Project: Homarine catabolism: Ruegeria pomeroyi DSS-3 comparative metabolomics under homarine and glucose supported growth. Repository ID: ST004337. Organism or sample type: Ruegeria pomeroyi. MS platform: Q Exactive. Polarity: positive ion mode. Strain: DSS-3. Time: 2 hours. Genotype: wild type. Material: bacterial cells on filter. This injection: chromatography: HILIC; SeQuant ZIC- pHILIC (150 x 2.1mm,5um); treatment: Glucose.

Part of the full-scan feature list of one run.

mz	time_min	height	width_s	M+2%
214.0895	0.10	5.3e7	3	5
60.0452	0.10	8.5e6	3	-
158.0271	0.10	5.4e6	3	5
74.0607	0.10	4.0e6	4	-
231.1162	0.10	3.3e6	3	-
99.0557	0.10	2.4e6	3	-
212.0741	0.10	7.7e5	3	-
95.0496	0.10	6.5e5	3	-
138.9689	0.10	5.9e5	3	-
100.0874	0.10	5.3e5	3	-
105.0451	0.10	2.4e5	5	-
85.0402	0.12	2.4e6	3	-
141.0005	0.12	1.7e6	3	-
91.0548	0.12	1.1e6	3	-
123.0793	0.12	9.0e5	3	-
84.0450	0.12	8.0e5	4	-
73.0655	0.12	5.3e5	5	-
93.0219	0.12	5.2e5	10	-
125.0711	0.12	4.5e5	3	-
77.0392	0.12	4.2e5	4	-
72.0815	0.12	3.4e5	22	-
102.0918	0.12	2.8e5	20	-
101.0602	0.12	2.7e5	4	-
219.0474	0.12	2.3e5	4	-
112.0509	0.13	8.1e5	4	-
88.0763	0.13	8.0e5	8	-
73.0404	0.13	7.2e5	7	-
136.0619	0.13	6.8e5	4	-
123.0555	0.13	5.7e5	7	-
73.0768	0.13	5.5e5	4	-
110.0717	0.13	3.9e5	4	-
113.1077	0.13	3.9e5	4	-
89.0351	0.13	3.5e5	4	-
100.0510	0.13	3.0e5	7	-
111.0557	0.13	2.6e5	6	-
87.0559	0.15	7.1e5	12	-
102.1282	0.15	6.0e5	20	-
118.0654	0.15	5.8e5	23	-
114.0665	0.15	4.4e5	9	-
61.0404	0.15	3.7e5	11	-
90.0919	0.15	3.7e5	9	-
74.0971	0.16	7.1e6	27	-
284.1969	0.16	4.3e5	31	-
339.2643	0.16	4.0e5	31	3
194.0847	0.18	3.4e5	26	-
80.0501	0.23	4.1e5	20	-
118.0654	0.56	3.2e5	7	-
118.0654	0.65	3.3e5	5	-
118.0654	0.74	3.2e5	13	-
98.0718	0.95	6.0e5	4	-
101.0714	0.95	4.9e5	4	-
73.0767	0.95	3.8e5	4	-
87.0923	0.95	2.6e5	4	-
104.0710	1.16	1.1e6	65	-
92.0374	1.18	9.5e5	67	-
816.4224	1.21	2.1e6	11	11
417.2277	1.23	1.4e6	11	-
622.3063	1.23	1.1e6	11	-
300.1985	1.23	4.1e5	10	-
712.3376	1.23	3.3e5	9	-
672.4891	1.23	2.8e5	9	-
640.3174	1.24	8.2e6	12	8
616.4627	1.24	1.0e6	12	-
556.4062	1.24	7.4e5	14	-
674.5047	1.24	6.7e5	10	-
123.1000	1.24	2.9e5	109	-
596.3270	1.26	1.2e6	12	7
732.5469	1.26	3.9e5	10	-
612.3223	1.26	2.7e5	13	-
698.3588	1.26	2.4e5	13	-
464.2126	1.27	8.1e5	17	-
614.4464	1.27	4.9e5	12	-
623.3093	1.27	3.5e5	11	-
762.4124	1.27	3.2e5	14	-
568.2961	1.29	1.3e8	16	6
609.3228	1.29	1.6e6	13	11
573.2513	1.29	6.3e5	11	-
512.3800	1.29	3.3e5	12	-
617.4657	1.29	3.2e5	13	-
470.3330	1.29	3.1e5	17	-
524.2702	1.30	1.7e6	16	7
558.4212	1.30	1.6e6	14	7
454.3372	1.30	8.6e5	15	-
556.2964	1.30	4.2e5	17	-
480.2436	1.30	3.1e5	17	-
586.2703	1.32	1.6e6	14	-
498.3638	1.32	1.1e6	17	-
584.2917	1.32	4.1e5	19	-
484.3474	1.32	2.6e5	12	-
438.3063	1.32	2.6e5	16	-
424.2900	1.32	2.6e5	16	-
92.0374	1.33	1.0e6	16	-
586.3061	1.33	6.3e5	17	-
60.0645	1.33	2.5e5	78	-
500.3795	1.35	2.0e6	18	6
440.3217	1.35	1.5e6	18	-
496.2748	1.35	8.8e5	18	-
397.2988	1.35	5.1e5	18	-
452.2490	1.37	2.1e6	17	-
436.2177	1.37	1.1e6	18	-
426.3054	1.37	3.9e5	17	-
412.2905	1.37	3.4e5	16	-
366.2484	1.38	4.3e5	18	-
433.2183	1.38	4.0e5	13	-
380.2641	1.38	3.0e5	22	-
396.2954	1.40	2.2e6	20	-
243.1828	1.40	4.3e5	20	-
392.1912	1.41	8.8e6	18	-
408.2226	1.41	4.3e6	18	-
60.0452	1.41	4.1e5	103	-
383.2831	1.41	3.8e5	20	-
420.2228	1.41	2.6e5	13	-
364.1964	1.43	3.1e6	16	-
442.3376	1.43	2.4e6	19	-
348.2015	1.43	9.5e5	15	-
361.1967	1.43	7.7e5	14	-
338.1444	1.43	5.4e5	7	-
320.1702	1.44	3.3e7	16	2
514.2858	1.44	5.2e6	21	-
338.2535	1.44	4.3e6	20	3
367.2690	1.44	5.0e5	18	-
368.2634	1.44	3.5e5	21	-
530.2802	1.44	2.9e5	19	-
380.1913	1.44	2.6e5	10	-
382.2798	1.46	2.1e6	19	-
322.2222	1.46	3.4e5	19	-
352.2325	1.46	2.3e5	18	-
338.2171	1.47	1.1e6	16	-
98.0717	1.47	4.8e5	4	-
101.0714	1.47	3.5e5	4	-
308.1339	1.47	2.6e5	14	-
470.2596	1.47	2.5e5	21	-
73.0767	1.49	2.7e5	4	-
398.2747	1.49	2.5e5	17	-
384.2955	1.50	2.3e6	19	5
324.2015	1.50	1.5e6	15	-
303.1436	1.50	7.0e5	18	-
308.2429	1.50	2.8e5	23	-
316.2118	1.52	5.0e6	19	2
324.2379	1.52	1.5e6	16	-
228.1495	1.52	5.6e5	17	-
588.2861	1.52	3.3e5	23	-
149.0233	1.53	6.1e5	17	-
338.1807	1.55	2.8e6	11	2
326.2536	1.56	4.6e5	16	-
309.2269	1.59	6.6e5	16	-
287.1487	1.61	6.4e5	12	-
230.1750	1.61	2.7e5	18	-
199.1805	1.61	2.5e5	16	-
99.0445	1.62	1.9e6	20	-
322.1861	1.62	1.1e6	9	-
251.1853	1.62	3.6e5	14	-
350.2173	1.62	3.5e5	13	-
340.2329	1.62	2.4e5	18	-
266.1597	1.64	5.1e6	11	1
249.1332	1.64	3.0e6	10	-
294.1545	1.64	1.1e6	7	-
299.1100	1.64	4.9e5	6	-
220.1462	1.64	4.7e5	16	-
277.1281	1.64	4.0e5	7	-
244.1908	1.64	3.8e5	12	-
460.2752	1.64	3.8e5	13	-
228.1958	1.64	3.0e5	31	-
163.1329	1.65	6.5e5	11	-
217.1071	1.65	2.3e5	11	-
98.0717	1.69	1.5e6	4	-
112.0873	1.69	6.4e5	5	-
101.0714	1.69	6.3e5	5	-
73.0767	1.69	5.9e5	5	-
97.0765	1.69	4.5e5	4	-
110.0716	1.69	4.3e5	7	-
122.0715	1.69	3.1e5	7	-
140.0819	1.69	2.9e5	6	-
240.1441	1.72	6.2e5	9	-
118.0654	1.72	4.4e5	99	-
223.1176	1.72	4.1e5	9	-
195.1228	1.72	2.8e5	11	-
171.1492	1.73	1.0e6	11	-
352.1602	1.73	2.4e5	13	-
196.1697	1.76	3.2e5	15	-
432.2805	1.76	2.9e5	16	-
98.0717	1.78	1.7e6	6	-
101.0714	1.78	1.6e6	6	-
73.0767	1.78	1.4e6	6	-
97.0765	1.78	6.6e5	6	-
112.0872	1.78	6.0e5	6	-
124.0871	1.78	3.7e5	6	-
103.0870	1.78	3.6e5	5	-
110.0716	1.78	3.3e5	7	-
87.0922	1.78	2.9e5	5	-
102.0666	1.78	2.3e5	7	-
85.0766	1.80	2.4e5	5	-
99.0921	1.81	1.6e6	10	-
140.0818	1.81	4.6e5	6	-
156.1383	1.81	4.5e5	13	-
137.0822	1.81	2.8e5	5	-
122.0715	1.83	2.4e5	7	-
184.1696	1.86	2.2e6	17	-
284.1703	1.86	4.2e5	11	-
344.2279	1.86	3.8e5	10	-
388.2540	1.86	3.3e5	13	-
267.1438	1.86	2.7e5	9	-
190.0321	1.88	6.3e5	10	-
207.0587	1.88	3.0e5	10	-
300.2016	1.92	2.9e5	10	-
272.1856	1.99	8.3e5	23	-
239.1489	2.00	3.3e5	8	-
88.0763	2.00	2.3e5	144	-
102.0918	2.11	7.9e5	15	-
246.2064	2.11	2.6e5	13	-
195.1227	2.13	1.3e7	6	1
114.0916	2.13	5.4e6	7	-
212.1492	2.13	2.5e6	6	-
133.0860	2.13	3.5e5	6	-
177.1121	2.13	2.4e5	7	-
98.0718	2.14	3.4e5	4	-
130.0864	2.14	3.4e5	11	-
101.0714	2.14	2.7e5	4	-
284.1340	2.16	2.5e5	6	-
239.1390	2.17	7.0e5	25	-
213.0733	2.20	7.2e5	5	-
191.0914	2.22	2.5e5	5	-
202.1802	2.24	5.4e6	7	-
284.1703	2.24	2.4e6	4	3
151.0965	2.24	2.2e6	4	-
168.1231	2.24	1.2e6	4	13
267.1438	2.24	1.1e6	4	-
249.1333	2.24	4.0e5	4	-
264.1077	2.24	3.0e5	4	-
135.0966	2.24	2.9e5	9	-
872.3327	2.24	2.4e5	7	-
100.0761	2.25	6.8e5	10	-
86.0606	2.30	2.3e5	53	-
298.0968	2.33	2.6e5	25	7
98.0718	2.47	3.5e6	4	-
112.0873	2.47	1.9e6	4	-
97.0765	2.47	1.7e6	4	-
101.0714	2.47	1.3e6	4	-
110.0717	2.47	1.2e6	4	-
73.0767	2.47	8.7e5	4	-
124.0871	2.47	8.6e5	4	-
140.0819	2.47	8.1e5	4	-
137.0823	2.47	8.1e5	8	-
122.0715	2.47	7.8e5	4	-
151.0974	2.47	5.8e5	4	-
136.0870	2.47	5.7e5	4	-
154.0975	2.47	5.3e5	7	-
126.0664	2.47	4.3e5	4	-
95.0609	2.47	4.3e5	4	-
111.0920	2.47	3.5e5	4	-
87.0923	2.47	3.5e5	4	-
117.0662	2.47	3.3e5	4	-
85.0766	2.47	3.0e5	4	-
86.0606	2.47	2.9e5	15	-
125.0823	2.47	2.9e5	4	-
164.0932	2.47	2.9e5	4	-
125.0711	2.47	2.9e5	4	-
113.0713	2.47	2.8e5	4	-
126.1028	2.47	2.8e5	4	-
99.0558	2.47	2.7e5	4	-
128.0820	2.47	2.7e5	4	-
114.0665	2.47	2.6e5	4	-
156.0769	2.47	2.6e5	5	-
115.0869	2.47	2.6e5	5	-
193.1083	2.47	2.5e5	4	-
152.0819	2.47	2.3e5	5	-
102.0666	2.47	2.3e5	4	-
109.0764	2.47	2.3e5	4	-
200.2373	2.55	1.3e6	53	-
118.0654	2.66	3.3e5	15	-
123.0555	2.77	6.5e5	21	-
234.0770	3.13	7.5e5	28	-
98.0717	3.30	1.3e6	4	-
73.0767	3.30	1.1e6	4	-
101.0714	3.30	9.4e5	4	-
112.0872	3.30	4.4e5	4	-
97.0765	3.30	3.6e5	4	-
140.0818	3.30	2.5e5	4	-
118.0654	3.37	3.5e5	64	-
171.0844	3.51	2.0e6	22	-
153.0738	3.51	1.0e6	21	-
124.0395	3.52	3.5e6	38	1
152.0706	3.67	2.5e5	15	-
170.0812	3.71	1.8e6	15	-
118.0654	4.03	3.1e5	13	-
98.0717	4.06	2.8e5	7	-
194.0673	4.06	2.5e5	23	-
60.0452	4.06	2.4e5	114	-
130.1591	4.13	4.7e6	9	-
181.1273	4.13	1.6e6	9	-
164.1009	4.14	4.1e5	9	-
144.1747	4.14	3.0e5	11	-
88.0763	4.54	5.8e5	14	-
166.0802	4.68	3.9e5	48	-
383.1530	4.68	3.1e5	38	-
178.1226	4.73	2.5e5	262	-
268.1039	4.84	9.6e6	33	-
98.0717	4.94	6.5e6	3	-
101.0713	4.94	5.9e6	3	-
73.0767	4.94	4.4e6	3	-
97.0765	4.94	4.2e6	3	-
112.0872	4.94	3.5e6	3	-
110.0716	4.94	2.1e6	3	-
140.0818	4.94	2.1e6	3	-
124.0870	4.94	2.1e6	3	-
122.0714	4.94	2.0e6	3	-
137.0822	4.94	1.7e6	3	-
136.0869	4.94	1.4e6	4	-
151.0978	4.94	1.1e6	3	-
154.0974	4.94	1.1e6	4	-
85.0766	4.94	1.0e6	4	-
126.0663	4.94	8.1e5	4	-
123.0667	4.94	7.4e5	4	-
111.0920	4.94	6.7e5	4	-
115.0868	4.94	6.7e5	3	-
95.0609	4.94	6.7e5	4	-
125.0823	4.94	6.6e5	4	-
127.0867	4.94	6.6e5	4	-
117.0661	4.94	6.6e5	3	-
87.0922	4.94	6.5e5	4	-
149.0822	4.94	6.5e5	3	-
103.0870	4.94	6.2e5	4	-
102.0666	4.94	6.2e5	3	-
145.0971	4.94	6.1e5	3	-
139.0978	4.94	5.9e5	4	-
170.0924	4.94	5.8e5	5	-
84.0562	4.94	5.8e5	3	-
125.0711	4.94	5.7e5	4	-
152.0818	4.94	5.7e5	5	-
113.0712	4.94	5.5e5	4	-
89.0715	4.94	5.1e5	3	-
150.1026	4.94	5.0e5	5	-
128.0819	4.94	4.8e5	4	-
99.0557	4.94	4.8e5	4	-
126.1027	4.94	4.3e5	4	-
100.0510	4.94	4.2e5	4	-
108.0560	4.94	4.2e5	6	-
156.0768	4.94	4.2e5	5	-
87.0559	4.94	4.0e5	4	-
138.0662	4.94	3.9e5	4	-
86.0606	4.94	3.8e5	149	-
114.0664	4.94	3.8e5	4	-
220.1191	4.94	3.8e5	4	-
109.0763	4.94	3.5e5	4	-
139.0866	4.94	3.3e5	4	-
148.0869	4.94	3.2e5	5	-
176.0929	4.94	3.1e5	4	-
111.0556	4.94	3.0e5	4	-
142.0974	4.94	2.8e5	4	-
75.0560	4.94	2.8e5	4	-
153.0770	4.94	2.8e5	3	-
99.0921	4.94	2.4e5	5	-
144.0768	4.94	2.4e5	4	-
98.0718	5.10	6.2e5	3	-
101.0714	5.10	3.5e5	3	-
112.0873	5.10	2.6e5	3	-
73.0768	5.12	3.0e5	4	-
136.0618	5.13	3.8e6	21	-
101.0714	5.23	8.8e5	3	-
98.0718	5.24	1.7e6	3	-
112.0873	5.24	9.1e5	4	-
97.0765	5.24	7.8e5	4	-
73.0767	5.24	6.4e5	3	-
110.0716	5.24	5.7e5	3	-
140.0819	5.24	4.8e5	3	-
137.0822	5.24	4.4e5	5	-
122.0715	5.24	4.2e5	4	-
124.0871	5.24	4.1e5	4	-
151.0978	5.24	2.9e5	3	-
154.0975	5.24	2.8e5	4	-
136.0870	5.24	2.7e5	3	-
126.0664	5.24	2.3e5	4	-
118.0654	5.35	3.9e5	74	-
166.0863	5.45	1.9e6	29	1
120.0810	5.46	1.4e6	29	-
98.0717	5.51	4.6e5	4	-
112.0872	5.51	3.2e5	4	-
114.0665	5.51	3.1e5	22	-
97.0765	5.51	3.0e5	4	-
118.0654	5.57	3.7e5	20	-
174.1365	5.65	3.3e5	30	-
276.1958	5.76	7.6e5	520	-
118.0654	5.79	3.9e5	40	-
98.0717	5.85	1.7e6	4	-
73.0767	5.85	1.3e6	4	-
101.0714	5.85	1.1e6	4	-
112.0872	5.85	5.4e5	4	-
97.0765	5.85	3.7e5	4	-
140.0819	5.85	3.2e5	6	-
178.1590	5.87	2.4e5	411	-
150.1278	5.88	3.2e5	450	-
122.0966	5.91	3.3e6	481	-
97.0844	5.91	8.2e5	13	-
98.0718	5.96	3.6e5	4	-
101.0714	5.96	3.6e5	4	-
143.0834	6.01	2.6e6	15	-
92.0374	6.04	1.0e6	274	-
200.1337	6.05	1.0e6	22	-
97.0844	6.05	1.0e6	9	-
141.0737	6.07	1.2e8	26	2
